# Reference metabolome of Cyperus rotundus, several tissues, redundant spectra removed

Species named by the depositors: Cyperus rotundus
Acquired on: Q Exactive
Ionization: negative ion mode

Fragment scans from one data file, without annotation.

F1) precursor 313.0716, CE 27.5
79.0176[3.4]
111.0438[1.4]
121.0284[13.8]
133.0284[25.7]
134.0318[0.7]
135.0441[4.3]
149.0598[1.4]
175.0388[1.0]
177.0550[2.2]
179.0340[3.5]
185.0598[0.8]
213.0544[3.3]
225.0553[1.0]
241.0497[0.8]
254.0578[1.0]
255.0293[1.1]
257.0457[0.9]
283.0248[1.1]
285.0404[3.5]
295.0601[0.8]
298.0475[1.8]
313.0714[100.0]

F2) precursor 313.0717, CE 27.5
121.0284[100.0]
122.0318[3.2]
181.0650[4.7]
225.0552[6.8]
313.0714[13.8]

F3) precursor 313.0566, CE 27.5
57.0332[14.4]
59.0125[8.4]
70.0916[3.1]
70.0953[4.1]
71.0127[10.6]
72.9917[4.2]
83.0125[2.6]
84.0202[2.6]
85.0282[100.0]
95.0122[2.4]
111.0079[4.3]
115.0024[5.7]
121.0285[24.7]
122.0318[2.8]
129.0180[10.0]
147.0288[12.2]
153.0185[3.5]
153.0551[9.1]
166.9974[3.2]
191.0189[14.0]
197.0449[30.7]
313.0564[2.7]

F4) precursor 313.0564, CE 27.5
55.0175[2.2]
57.0333[12.5]
59.0125[7.0]
71.0124[5.1]
83.0125[3.6]
84.0204[3.0]
85.0282[100.0]
101.0232[3.3]
108.0207[7.4]
109.0284[4.0]
111.0076[2.5]
121.0285[6.1]
129.0181[9.5]
147.0288[12.0]
191.0188[15.9]

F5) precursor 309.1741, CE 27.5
79.9561[8.7]
95.9512[2.1]
96.9589[81.0]
122.9749[2.5]
309.1740[100.0]

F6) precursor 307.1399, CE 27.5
58.0046[2.4]
59.0125[51.6]
69.0334[2.9]
71.0125[31.8]
72.9918[3.4]
83.0125[3.0]
85.0282[8.1]
87.0076[2.5]
89.0231[24.1]
95.0127[2.5]
99.0075[2.8]
99.0803[32.0]
101.0231[16.9]
113.0231[9.5]
119.0338[9.1]
127.0755[6.4]
129.0910[2.2]
141.0911[2.0]
145.0860[87.5]
146.0893[2.1]
187.0959[2.2]
307.1396[100.0]

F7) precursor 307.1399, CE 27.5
58.0046[2.8]
59.0125[43.8]
71.0125[26.1]
72.9918[2.9]
83.0126[2.8]
85.0284[5.8]
87.0073[2.4]
89.0232[21.3]
95.0125[1.9]
99.0803[24.4]
101.0233[15.3]
113.0232[8.2]
119.0338[8.6]
127.0755[4.7]
129.0912[2.6]
141.0908[2.4]
145.0861[65.3]
146.0891[2.2]
161.0451[2.2]
187.0967[1.9]
233.0087[2.0]
307.1396[100.0]

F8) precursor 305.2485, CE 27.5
127.0550[1.5]
178.1664[2.0]
180.1094[1.9]
255.2344[1.9]
305.2484[100.0]

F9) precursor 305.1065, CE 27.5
96.9588[100.0]
305.1060[61.2]

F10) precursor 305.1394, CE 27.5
59.0125[100.0]
71.0490[2.0]
125.0231[3.2]
201.1275[11.8]
261.0334[2.4]
261.1493[77.6]
262.1531[4.6]
305.1396[96.4]

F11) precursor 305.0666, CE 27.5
57.0332[9.6]
81.0334[3.8]
83.0126[4.6]
95.0490[4.0]
97.0283[5.8]
109.0284[19.4]
111.0443[4.2]
121.0285[4.6]
123.0077[8.5]
124.0156[5.6]
125.0234[100.0]
137.0235[30.4]
139.0391[21.6]
164.0107[7.8]
165.0184[20.4]
167.0341[20.3]
177.0547[5.2]
179.0342[16.5]
219.0660[13.4]
221.0450[6.0]
261.0766[5.7]
305.0667[38.8]

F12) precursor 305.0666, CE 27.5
57.0332[8.8]
81.0332[4.1]
83.0127[4.0]
95.0489[4.2]
97.0285[3.7]
109.0283[15.6]
111.0440[4.8]
123.0079[6.0]
124.0154[4.9]
125.0233[100.0]
137.0234[27.9]
139.0391[23.1]
164.0105[8.3]
165.0184[18.8]
167.0341[22.5]
175.0393[3.2]
177.0549[5.1]
179.0340[17.3]
219.0657[15.3]
221.0452[6.7]
261.0779[4.5]
305.0664[34.0]
